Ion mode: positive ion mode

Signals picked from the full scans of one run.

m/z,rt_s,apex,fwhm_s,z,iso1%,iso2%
184.963,43,1.4e2,4,-,-,-
110.001,43,7.8e2,3,-,-,-
223.987,43,6.1e2,4,-,-,-
182.963,43,3.6e2,4,-,-,-
112.008,43,3.3e2,5,-,-,-
111.011,43,3.1e2,5,-,-,-
640.866,43,2.7e2,3,1,57,-
638.868,43,2.4e2,3,-,-,-
225.987,43,2.2e2,4,-,-,-
125.988,43,2.1e2,5,-,-,-
639.864,43,2.1e2,4,-,-,-
426.892,43,2.0e2,4,-,-,-
312.917,43,2.0e2,4,-,-,-
114.988,43,1.9e2,4,-,-,-
382.923,43,1.9e2,3,-,-,-
151.037,43,1.9e2,4,-,-,-
384.918,43,1.8e2,4,-,-,-
656.841,43,1.6e2,3,1,55,39
268.946,43,1.5e2,3,-,-,-
200.971,44,4.4e2,4,-,-,-
128.021,44,2.0e2,5,-,-,-
654.846,44,1.5e2,3,-,-,-
202.974,44,1.5e2,4,-,-,-
263.934,44,1.4e2,4,-,-,-
131.128,45,4.2e2,5,-,-,-
114.101,45,4.1e2,3,-,-,-
488.780,46,3.7e2,2,-,-,-
291.850,47,1.5e2,3,-,-,-
290.842,47,3.2e3,3,-,-,-
292.844,47,1.1e3,3,-,-,-
632.633,47,7.6e2,2,-,-,-
380.759,47,7.5e2,2,-,-,-
208.885,47,6.2e2,3,-,-,-
548.680,47,5.0e2,2,-,-,-
464.717,47,5.0e2,2,-,-,-
968.470,47,3.3e2,2,-,-,-
794.592,47,3.2e2,3,-,-,-
374.803,47,2.4e2,2,-,-,-
294.845,47,1.6e2,3,-,-,-
542.716,48,1.7e3,3,-,-,-
